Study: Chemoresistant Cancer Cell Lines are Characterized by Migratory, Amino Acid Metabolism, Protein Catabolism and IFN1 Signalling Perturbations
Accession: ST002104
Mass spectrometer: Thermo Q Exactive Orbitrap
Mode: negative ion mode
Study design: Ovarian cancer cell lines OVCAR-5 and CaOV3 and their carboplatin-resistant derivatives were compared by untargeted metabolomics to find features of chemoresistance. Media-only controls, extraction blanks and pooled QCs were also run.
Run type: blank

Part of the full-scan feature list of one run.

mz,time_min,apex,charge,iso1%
225.1604,27.45,5.4e7,1,13
513.3280,27.45,5.1e7,1,38
451.3277,27.45,4.5e7,1,29
283.2637,27.45,8.9e6,1,21
241.2169,27.45,5.0e6,1,17
381.2025,27.45,2.2e6,-,-
512.3441,27.45,1.3e6,-,-
397.2254,27.45,1.2e6,-,-
297.2429,27.45,9.5e5,-,-
487.3049,27.47,1.9e6,1,33
219.8634,27.50,1.3e6,-,-
221.8616,27.51,1.3e6,-,-
717.4828,27.59,1.5e6,-,-
374.7313,27.59,9.2e5,-,-
285.7989,27.60,1.6e6,-,-
283.8007,27.60,1.3e6,-,-
105.9357,27.63,3.5e6,-,-
132.8675,27.68,1.9e6,-,-
134.8651,27.69,2.0e6,-,-
232.7634,27.79,1.0e6,-,-
312.7305,27.82,1.2e6,-,-
98.9335,27.82,9.3e5,-,-
314.7283,27.82,9.3e5,-,-
96.9353,27.83,2.0e6,-,-
98.9335,27.94,2.3e6,-,-
96.9353,27.97,5.0e6,-,-
387.6930,28.00,1.6e6,-,-
381.6989,28.05,2.3e6,1,6
383.6969,28.06,4.7e6,1,5
96.9353,28.14,8.4e6,-,-
96.9353,28.63,1.5e7,-,-
212.8613,28.67,1.8e6,-,-
260.7959,28.73,1.0e6,-,-
96.9353,28.81,1.7e7,-,-
258.7979,28.81,2.3e6,-,-
178.8658,28.84,5.4e6,-,-
176.8676,28.87,5.7e6,-,-
256.7998,28.90,1.9e6,-,-
96.9353,28.93,1.8e7,-,-
98.9335,28.93,8.6e6,-,-
230.8529,29.04,5.8e6,-,-
180.8640,29.04,1.3e6,-,-
96.9353,29.05,1.7e7,-,-
210.8630,29.16,1.9e6,-,-
232.8510,29.22,4.9e6,-,-
96.9353,29.36,1.5e7,-,-
234.8492,29.48,1.1e6,-,-
143.9186,29.49,1.0e6,-,-
321.7835,29.66,1.0e6,-,-
96.9353,29.95,1.1e7,-,-
96.9353,30.03,1.1e7,-,-
96.9353,30.19,1.1e7,-,-
96.9353,30.41,1.0e7,-,-
96.9353,30.71,9.2e6,-,-
96.9353,31.06,8.7e6,-,-
96.9353,31.32,8.6e6,-,-
96.9353,31.51,8.3e6,-,-
96.9353,31.64,8.3e6,-,-
96.9353,31.71,7.7e6,-,-
